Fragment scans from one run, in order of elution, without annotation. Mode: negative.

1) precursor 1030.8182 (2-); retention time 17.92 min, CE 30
m/z 112.9854 | 100; 173.4869 | 94; 179.2937 | 13; 180.9724 | 30; 248.9606 | 84; 316.9476 | 46; 384.9344 | 24; 406.8705 | 14; 452.9216 | 14; 494.8413 | 13; 520.9111 | 14; 551.5758 | 13; 622.7225 | 12; 1999.2167 | 13

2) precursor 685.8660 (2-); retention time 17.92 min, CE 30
m/z 102.9564 | 19; 112.9853 | 100; 173.4834 | 13; 173.4922 | 15; 180.9727 | 39; 238.9312 | 53; 248.9604 | 86; 306.9192 | 54; 316.9473 | 35; 374.9064 | 25; 384.9348 | 15; 408.6927 | 9; 442.8925 | 15; 1130.3884 | 8

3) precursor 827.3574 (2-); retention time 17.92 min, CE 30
m/z 112.9855 | 89; 148.8154 | 5; 148.8235 | 6; 148.8320 | 13; 148.8410 | 7; 148.8486 | 5; 173.4871 | 10; 180.9728 | 38; 248.9603 | 100; 316.9477 | 77; 384.9352 | 39; 452.9222 | 27; 520.9115 | 15; 588.8987 | 10

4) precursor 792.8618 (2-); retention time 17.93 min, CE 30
m/z 112.9854 | 40; 173.4871 | 2; 180.9728 | 21; 248.9603 | 100; 316.9475 | 76; 384.9350 | 27; 452.9220 | 10; 520.9108 | 4; 588.8987 | 1

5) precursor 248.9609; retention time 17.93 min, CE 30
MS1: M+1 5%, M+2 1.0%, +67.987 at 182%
m/z 112.9852 | 100; 173.4891 | 2

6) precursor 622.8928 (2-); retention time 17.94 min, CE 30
m/z 112.9853 | 86; 125.3279 | 2; 173.4849 | 6; 180.9727 | 32; 248.9602 | 100; 316.9475 | 55; 342.4303 | 1; 350.8427 | 2; 384.9347 | 19; 418.8298 | 2; 452.9229 | 7; 520.9113 | 2; 575.2608 | 1; 767.1899 | 1

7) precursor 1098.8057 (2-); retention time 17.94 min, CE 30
m/z 80.3075 | 15; 112.9853 | 96; 146.1396 | 14; 173.4820 | 47; 173.4916 | 93; 180.9725 | 36; 212.6819 | 15; 248.9604 | 100; 268.0497 | 15; 276.3369 | 14; 288.4973 | 14; 316.9479 | 37; 384.9347 | 20; 452.9251 | 20

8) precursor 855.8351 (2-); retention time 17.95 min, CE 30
m/z 112.9855 | 80; 173.4883 | 84; 180.9727 | 28; 238.9320 | 29; 248.9603 | 100; 254.0251 | 17; 306.9185 | 33; 316.9480 | 46; 374.9059 | 18; 384.9351 | 29; 408.0832 | 18; 408.1106 | 22; 442.8951 | 23; 763.9251 | 17

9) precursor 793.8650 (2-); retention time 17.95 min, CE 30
m/z 112.9854 | 67; 113.9887 | 7; 173.4890 | 16; 180.9727 | 33; 181.9761 | 8; 248.9604 | 100; 249.9636 | 33; 316.9473 | 76; 317.9507 | 36; 384.9356 | 25; 385.9384 | 8; 452.9233 | 14; 520.9097 | 10; 781.7038 | 4

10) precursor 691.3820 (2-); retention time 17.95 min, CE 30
m/z 112.9854 | 89; 148.8143 | 3; 148.8221 | 4; 148.8307 | 7; 148.8400 | 4; 148.8480 | 3; 180.9728 | 30; 248.9603 | 100; 249.9634 | 4; 316.9476 | 66; 317.9498 | 3; 384.9353 | 27; 452.9226 | 9; 520.9085 | 6

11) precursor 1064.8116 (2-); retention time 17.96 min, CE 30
m/z 82.4616 | 11; 109.7345 | 11; 112.9854 | 100; 173.4863 | 49; 180.9726 | 27; 248.9605 | 86; 255.5399 | 11; 316.9471 | 93; 384.9342 | 53; 452.9235 | 38; 520.9108 | 28; 858.5842 | 10; 894.3389 | 11; 1998.6616 | 13

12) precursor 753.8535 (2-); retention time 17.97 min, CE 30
m/z 102.9565 | 16; 112.9854 | 100; 173.4832 | 33; 173.4926 | 34; 180.9727 | 33; 238.9315 | 30; 248.9603 | 73; 306.9187 | 37; 316.9482 | 40; 374.9057 | 24; 384.9349 | 15; 442.8914 | 11; 510.8810 | 11; 1471.6406 | 10

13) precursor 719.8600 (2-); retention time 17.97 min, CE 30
m/z 102.9564 | 26; 112.9854 | 100; 166.8356 | 10; 173.4813 | 13; 173.4903 | 72; 180.9725 | 33; 238.9316 | 48; 248.9604 | 82; 306.9194 | 50; 316.9478 | 49; 374.9057 | 28; 378.6304 | 12; 384.9361 | 19; 442.8943 | 21

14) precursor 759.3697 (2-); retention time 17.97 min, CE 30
m/z 112.9854 | 90; 173.4844 | 14; 173.4940 | 6; 180.9728 | 34; 181.9766 | 3; 248.9604 | 100; 249.9635 | 5; 316.9475 | 77; 317.9527 | 3; 384.9350 | 39; 452.9221 | 17; 520.9116 | 11; 588.8970 | 5; 1440.6768 | 2

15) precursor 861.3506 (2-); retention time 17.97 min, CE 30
m/z 112.9854 | 47; 173.4851 | 10; 173.4945 | 2; 180.9727 | 25; 248.9603 | 100; 249.9643 | 2; 316.9250 | 2; 316.9476 | 93; 384.9352 | 39; 384.9631 | 2; 452.9225 | 18; 520.9094 | 8; 588.8981 | 3; 696.2573 | 2

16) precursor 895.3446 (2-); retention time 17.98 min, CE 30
m/z 112.9854 | 100; 173.4863 | 40; 180.9729 | 29; 248.9604 | 92; 316.9476 | 65; 384.9353 | 39; 406.0044 | 4; 452.9226 | 30; 520.9117 | 19; 588.8984 | 9; 960.0766 | 4; 1195.0554 | 4; 1318.0062 | 4; 1478.9713 | 5

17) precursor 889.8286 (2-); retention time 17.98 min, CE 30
m/z 112.9854 | 63; 115.6815 | 12; 127.0680 | 12; 173.4880 | 100; 177.5440 | 12; 180.9727 | 18; 238.9312 | 25; 247.6570 | 12; 248.9602 | 51; 306.9185 | 18; 311.4003 | 12; 316.9481 | 44; 341.3762 | 12; 1402.8179 | 13

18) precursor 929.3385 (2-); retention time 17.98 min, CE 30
m/z 112.9853 | 53; 148.8218 | 5; 148.8299 | 9; 148.8392 | 7; 148.8474 | 5; 173.4830 | 4; 173.4909 | 5; 180.9729 | 25; 248.9603 | 100; 316.9477 | 90; 384.9350 | 51; 452.9227 | 29; 520.9110 | 13; 588.8962 | 6

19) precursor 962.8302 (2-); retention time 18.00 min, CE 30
m/z 112.9854 | 100; 173.4815 | 22; 173.4907 | 85; 180.9727 | 19; 248.9602 | 73; 316.9476 | 51; 344.5111 | 9; 384.9349 | 32; 452.9229 | 21; 520.9075 | 17; 1008.8962 | 9; 1825.3243 | 9; 1841.4832 | 9; 1896.1647 | 9

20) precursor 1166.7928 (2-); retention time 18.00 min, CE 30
m/z 79.8369 | 21; 94.9534 | 21; 112.9852 | 71; 173.4831 | 26; 173.4916 | 43; 180.9722 | 29; 183.6367 | 21; 248.9606 | 100; 316.9472 | 44; 348.5926 | 22; 634.6918 | 22; 719.3851 | 22; 720.7393 | 23; 1105.2742 | 20

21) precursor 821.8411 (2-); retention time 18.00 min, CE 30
m/z 102.9564 | 23; 112.9853 | 100; 173.4826 | 63; 173.4924 | 82; 180.9729 | 29; 204.7294 | 17; 238.9313 | 28; 245.5013 | 20; 248.9604 | 87; 306.9193 | 32; 316.9471 | 45; 384.9361 | 21; 442.8925 | 34; 721.6883 | 20

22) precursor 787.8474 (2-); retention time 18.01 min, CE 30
m/z 102.9565 | 22; 112.9855 | 95; 173.4893 | 100; 180.9728 | 33; 238.9318 | 32; 248.9604 | 97; 260.4709 | 15; 306.9186 | 42; 316.9474 | 47; 374.9055 | 32; 384.9346 | 18; 407.0942 | 20; 442.8930 | 31; 510.8819 | 20

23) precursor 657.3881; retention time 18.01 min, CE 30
m/z 112.9853 | 100; 180.9728 | 33; 248.9603 | 70; 316.9477 | 16; 384.9349 | 2

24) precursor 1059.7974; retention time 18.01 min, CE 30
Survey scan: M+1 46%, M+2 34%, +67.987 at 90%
m/z 112.9852 | 100; 156.8748 | 24; 171.8200 | 25; 180.9729 | 34; 248.9603 | 57; 316.9465 | 38; 524.0806 | 25; 534.4792 | 27; 534.9390 | 31; 1038.0826 | 28

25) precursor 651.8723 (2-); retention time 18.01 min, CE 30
m/z 102.9564 | 28; 112.9853 | 100; 173.4814 | 15; 173.4904 | 82; 180.9728 | 39; 238.9314 | 55; 248.9602 | 83; 306.9191 | 56; 316.9482 | 36; 374.9066 | 21; 384.9355 | 16; 405.6963 | 11; 442.8945 | 19; 546.7878 | 11

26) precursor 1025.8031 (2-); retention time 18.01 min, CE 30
m/z 105.4622 | 19; 112.9851 | 65; 173.4829 | 96; 173.4925 | 100; 248.9601 | 30; 272.4825 | 16; 316.9479 | 28; 844.6780 | 18; 1109.5031 | 18; 1488.9834 | 17; 1567.0784 | 16; 1647.1949 | 18; 1709.5709 | 17; 1856.4584 | 18

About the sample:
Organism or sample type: Helicoverpa armigera
MS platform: Thermo Fusion Tribrid Orbitrap
Study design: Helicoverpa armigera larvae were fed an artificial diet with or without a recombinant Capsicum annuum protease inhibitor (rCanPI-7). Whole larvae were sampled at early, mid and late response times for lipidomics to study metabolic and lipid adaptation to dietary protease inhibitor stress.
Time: early response (0.5-6 h)
Method: negative mode
Material: whole larvae
Treatment: artificial diet (control)
Medium: artificial diet
Title: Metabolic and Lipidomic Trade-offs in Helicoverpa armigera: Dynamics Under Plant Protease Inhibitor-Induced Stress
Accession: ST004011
